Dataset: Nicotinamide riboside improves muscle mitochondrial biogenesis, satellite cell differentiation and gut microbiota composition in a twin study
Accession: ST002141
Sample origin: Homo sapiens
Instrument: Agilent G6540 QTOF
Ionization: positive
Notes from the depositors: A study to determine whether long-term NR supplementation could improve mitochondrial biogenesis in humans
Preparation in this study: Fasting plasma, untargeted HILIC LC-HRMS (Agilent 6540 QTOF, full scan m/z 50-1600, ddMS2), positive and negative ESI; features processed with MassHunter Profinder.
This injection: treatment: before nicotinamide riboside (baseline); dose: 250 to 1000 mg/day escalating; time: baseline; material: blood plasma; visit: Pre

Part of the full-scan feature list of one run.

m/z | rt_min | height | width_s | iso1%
482.323 | 1.80 | 2.3e3 | 4 | -
460.279 | 1.80 | 6.6e2 | 3 | -
510.318 | 1.80 | 5.7e2 | 5 | -
382.378 | 1.80 | 4.5e2 | 12 | -
484.339 | 1.80 | 4.1e2 | 4 | -
266.108 | 1.80 | 3.8e2 | 10 | -
347.313 | 1.81 | 4.3e2 | 4 | -
147.983 | 1.81 | 4.1e2 | 7 | -
703.572 | 1.81 | 4.0e2 | 12 | -
381.343 | 1.82 | 6.6e2 | 9 | -
518.263 | 1.82 | 5.5e2 | 4 | -
256.175 | 1.82 | 5.1e2 | 6 | -
339.289 | 1.82 | 4.7e2 | 6 | -
171.148 | 1.82 | 4.3e2 | 26 | -
193.142 | 1.82 | 4.1e2 | 13 | -
226.083 | 1.84 | 2.3e3 | 3 | -
527.434 | 1.84 | 1.1e3 | 113 | -
184.144 | 1.84 | 4.2e2 | 11 | -
186.077 | 1.84 | 3.8e2 | 10 | -
134.117 | 1.85 | 1.6e3 | 4 | -
612.320 | 1.85 | 8.6e2 | 5 | -
497.423 | 1.85 | 8.3e2 | 18 | -
322.285 | 1.85 | 8.0e2 | 28 | -
358.093 | 1.85 | 7.6e2 | 16 | -
251.184 | 1.85 | 7.4e2 | 5 | -
213.147 | 1.85 | 4.6e2 | 9 | -
227.174 | 1.86 | 1.4e3 | 32 | -
319.282 | 1.86 | 6.0e2 | 5 | -
294.253 | 1.86 | 3.8e2 | 7 | -
472.375 | 1.86 | 3.7e2 | 9 | -
260.070 | 1.87 | 9.4e2 | 4 | -
145.134 | 1.87 | 8.5e2 | 2 | -
337.274 | 1.87 | 8.3e2 | 5 | -
372.273 | 1.87 | 6.7e2 | 15 | -
428.386 | 1.87 | 5.7e2 | 10 | -
181.169 | 1.87 | 5.2e2 | 6 | -
484.379 | 1.87 | 4.0e2 | 13 | -
707.492 | 1.88 | 5.9e2 | 20 | 71
227.210 | 1.88 | 4.5e2 | 6 | -
350.326 | 1.89 | 2.2e3 | 109 | -
